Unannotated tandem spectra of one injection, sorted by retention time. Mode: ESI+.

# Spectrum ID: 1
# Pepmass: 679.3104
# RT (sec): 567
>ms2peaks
573.2487/100
633.2697/86
574.2517/44
634.2742/34
601.2461/21
635.2792/12
575.2659/11
679.3130/9
365.1351/8
473.2001/7
602.2505/7
551.4974/6
487.2009/6
488.2116/5
591.2551/4
517.2160/4
552.5120/4
500.2006/4
573.1678/4
677.4460/4
//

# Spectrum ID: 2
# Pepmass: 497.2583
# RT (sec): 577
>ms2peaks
494.5684/100
495.5708/46
189.0055/22
332.1588/18
335.2609/15
225.0436/14
198.9995/11
187.0036/8
174.9921/8
157.0167/7
227.0390/7
200.9948/7
494.4745/6
191.0011/6
156.9932/6
217.0271/6
166.9982/5
211.0293/5
121.1025/5
243.0570/5
229.0416/5
311.0246/5
97.0300/5
101.0248/5
127.0379/5
337.1447/5
281.0838/5
93.0711/5
//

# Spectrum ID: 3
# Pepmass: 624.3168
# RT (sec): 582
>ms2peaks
621.3082/100
622.3112/51
561.2870/23
622.0288/12
562.2899/10
593.2778/4
461.2335/2
563.2922/2
//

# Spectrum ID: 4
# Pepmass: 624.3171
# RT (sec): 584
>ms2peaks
621.3074/100
622.3108/49
622.0288/46
561.2869/23
562.2897/10
540.0059/4
593.2770/4
461.2340/2
563.2931/2
//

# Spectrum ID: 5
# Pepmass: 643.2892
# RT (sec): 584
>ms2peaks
643.2903/100
640.4047/13
640.9073/9
641.4125/4
517.3923/4
617.4099/3
135.1183/3
//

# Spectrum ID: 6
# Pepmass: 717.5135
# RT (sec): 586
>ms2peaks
575.5040/100
595.4752/44
576.5068/32
577.5099/14
596.4771/12
337.2749/10
389.2531/8
335.2586/7
95.0869/7
573.4916/7
135.1154/6
447.2989/6
263.2392/6
133.1029/6
239.2398/5
121.1010/5
107.0868/5
621.4158/5
109.1032/4
505.3355/4
105.0730/4
261.2216/4
578.5138/4
159.1207/4
295.0603/3
81.0681/3
201.0522/3
117.0960/3
//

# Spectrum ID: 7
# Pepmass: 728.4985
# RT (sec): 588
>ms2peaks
728.4962/100
603.5364/56
599.5013/33
148.9987/29
337.1077/24
725.5024/23
601.5193/22
604.5408/20
726.5128/18
577.5233/11
600.5090/11
183.0415/9
602.5260/6
469.2734/6
603.4820/6
605.5427/5
587.5011/5
109.0999/5
//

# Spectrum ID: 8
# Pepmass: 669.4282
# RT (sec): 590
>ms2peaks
669.4338/100
667.3986/17
646.9266/6
646.4222/5
575.5102/4
667.3023/4
//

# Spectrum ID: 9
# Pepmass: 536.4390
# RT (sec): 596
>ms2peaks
444.3724/100
105.0689/57
147.1134/56
280.2638/53
197.1318/48
298.2765/46
145.1022/41
183.1212/40
93.0712/39
203.1849/37
177.1667/36
119.0874/36
175.1498/34
267.2050/33
282.2773/33
109.1038/31
143.0870/31
198.1453/31
381.8031/31
133.1022/29
211.1530/27
//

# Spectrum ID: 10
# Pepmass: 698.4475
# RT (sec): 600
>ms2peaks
698.4508/100
575.5062/18
577.5173/17
573.4883/17
576.5038/7
574.4886/7
183.0410/7
597.5002/5
599.5026/4
262.2507/4
313.2749/4
149.1335/4
263.2359/4
311.2992/4
148.9977/4
239.2333/3
//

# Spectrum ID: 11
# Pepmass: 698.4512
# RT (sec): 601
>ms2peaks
698.4540/100
577.5172/25
575.5000/14
573.4894/13
574.4923/11
262.2537/9
675.4453/8
576.5044/6
148.9997/5
675.9446/5
571.4632/5
597.4901/5
313.2780/4
239.2333/4
79.0545/4
87.0433/4
201.0549/4
135.1101/4
599.5057/4
263.2549/4
401.3537/3
312.2628/3
//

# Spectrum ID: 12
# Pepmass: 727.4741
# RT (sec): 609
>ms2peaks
727.4713/100
148.9979/36
603.5338/32
599.5035/28
725.5077/24
601.5176/15
604.5404/13
577.5162/12
600.5005/11
578.5216/7
337.2844/5
443.2516/4
704.4771/4
339.2834/4
579.5294/4
602.5263/4
598.4880/3
201.0557/3
705.4780/3
605.5494/3
592.3637/3
617.5276/3
704.9800/3
469.2701/3
705.9685/3
167.0029/3
341.3051/3
200.1195/3
//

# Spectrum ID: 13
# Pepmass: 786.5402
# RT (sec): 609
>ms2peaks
786.5378/100
184.0732/46
185.0765/6
335.2558/3
783.5681/2
277.1759/2
563.3668/2
611.4171/2
658.4930/2
//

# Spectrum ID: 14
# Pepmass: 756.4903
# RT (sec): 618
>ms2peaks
756.4917/100
184.0739/43
313.2739/17
335.2572/12
629.5494/10
261.2224/5
336.2627/5
733.9912/4
630.5578/4
733.4835/3
573.4797/3
574.4896/3
185.0736/3
631.5622/2
314.2766/2
418.2571/2
124.9975/2
475.2835/2
//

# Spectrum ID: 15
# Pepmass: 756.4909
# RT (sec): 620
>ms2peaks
756.4925/100
184.0734/62
629.5504/13
313.2767/7
630.5516/7
733.4831/5
261.2228/5
631.5542/4
335.2616/4
314.2855/4
183.0444/3
475.2857/3
574.4922/3
733.9911/2
185.0790/2
123.1202/2
200.1204/2
369.3351/2
734.4875/2
137.1337/2
573.4888/2
//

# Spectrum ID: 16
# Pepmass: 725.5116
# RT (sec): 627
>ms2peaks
148.9984/100
599.5025/67
725.5068/59
577.5178/44
597.4850/42
603.5360/41
600.5106/29
596.4797/29
601.5164/24
723.4893/22
578.5238/15
121.1018/13
598.4824/13
183.0417/12
469.2676/11
263.2340/9
604.5448/9
265.2527/8
575.5053/7
722.4903/7
602.5188/7
109.0977/7
155.0124/6
595.4775/6
105.0729/6
601.4641/6
135.1208/6
167.0094/5
//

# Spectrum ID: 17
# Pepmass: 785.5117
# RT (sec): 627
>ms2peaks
785.5107/100
184.0735/49
782.5735/5
783.5806/5
185.0815/3
763.5204/3
763.0064/3
591.3652/2
783.5101/2
//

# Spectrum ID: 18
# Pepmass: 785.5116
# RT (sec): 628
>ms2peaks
785.5134/100
184.0731/28
762.5005/4
417.2548/2
261.1729/2
603.5277/2
765.5127/2
200.1222/2
198.9749/2
763.0085/2
//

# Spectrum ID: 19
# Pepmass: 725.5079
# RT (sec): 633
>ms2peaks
148.9983/100
599.5021/67
725.5089/58
603.5370/43
596.4720/34
577.5196/31
600.5057/31
597.4819/31
601.5166/26
723.4883/22
722.4734/13
575.4946/11
602.5168/11
149.1311/11
341.3105/11
337.2672/10
604.5413/10
578.5120/10
469.2683/10
81.0700/8
574.4874/7
265.2539/7
461.2595/7
598.4778/7
336.2611/7
599.4288/6
708.6523/6
165.1628/5
//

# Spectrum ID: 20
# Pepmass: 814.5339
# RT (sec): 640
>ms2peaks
814.5322/100
687.6253/5
688.6302/3
591.3694/3
630.5562/2
417.2447/2
183.0417/2
533.3301/2
707.4363/2
792.5215/2
592.3867/2
791.5266/2
//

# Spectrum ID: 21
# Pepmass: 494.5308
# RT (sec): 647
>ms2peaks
494.5321/100
336.8031/14
381.8005/9
426.7971/7
270.2798/5
242.2498/5
491.3036/4
309.8104/3
284.2957/3
408.7904/3
406.8070/3
242.2900/3
//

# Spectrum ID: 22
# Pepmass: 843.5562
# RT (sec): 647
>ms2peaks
843.5555/100
649.4047/5
591.3662/3
841.0767/3
475.2913/3
707.4471/2
200.1216/2
533.3396/2
417.2428/2
823.5574/2
//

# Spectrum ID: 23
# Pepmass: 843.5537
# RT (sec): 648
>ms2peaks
843.5547/100
475.2885/3
591.3746/2
821.5537/2
417.2433/2
87.0431/2
592.3647/2
649.4022/2
841.5955/2
157.1233/2
359.2021/2
765.4975/2
708.4677/2
707.4525/2
820.5574/2
533.3193/2
399.2349/2
766.4915/1
821.0536/1
//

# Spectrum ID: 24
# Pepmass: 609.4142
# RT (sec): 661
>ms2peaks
609.4121/100
609.7456/93
609.5560/8
608.7528/7
//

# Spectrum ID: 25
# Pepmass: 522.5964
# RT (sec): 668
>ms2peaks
522.5974/100
270.3147/4
//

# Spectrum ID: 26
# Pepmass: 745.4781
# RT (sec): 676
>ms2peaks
148.9981/100
619.4709/70
745.4734/63
620.4731/22
151.0768/20
597.4906/19
467.2548/11
465.2383/10
743.4527/9
149.1332/9
621.4869/9
121.1037/9
167.0091/8
135.1150/7
598.4879/7
599.4905/7
163.1453/6
95.0876/5
109.0986/5
161.1342/5
137.1342/4
603.5367/4
147.1154/4
623.4961/4
217.1939/4
133.1048/4
742.4556/4
263.2370/3
//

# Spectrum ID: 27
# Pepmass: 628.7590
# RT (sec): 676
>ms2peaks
628.7570/100
625.3015/4
//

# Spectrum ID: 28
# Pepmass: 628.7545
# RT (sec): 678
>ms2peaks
628.7573/100
625.2994/5
438.2879/4
447.2918/4
//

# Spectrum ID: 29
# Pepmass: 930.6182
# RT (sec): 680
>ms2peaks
930.6190/100
591.3730/4
533.3309/3
200.1227/3
765.4900/3
823.5343/2
87.0437/2
649.4153/2
707.4583/2
475.2911/2
928.1246/2
417.2507/2
767.4404/2
//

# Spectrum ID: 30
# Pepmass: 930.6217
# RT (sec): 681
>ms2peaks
930.6182/100
823.5391/4
707.4526/4
765.4904/4
200.1218/3
928.1296/3
928.6468/2
649.4148/2
//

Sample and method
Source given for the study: food metagenome
Acquired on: maXis
Preparation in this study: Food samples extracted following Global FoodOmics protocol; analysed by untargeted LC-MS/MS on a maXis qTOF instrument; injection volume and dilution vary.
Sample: material: chocolate mint; method: dilution 1x
Project: GFOP - subsets - Qemistree
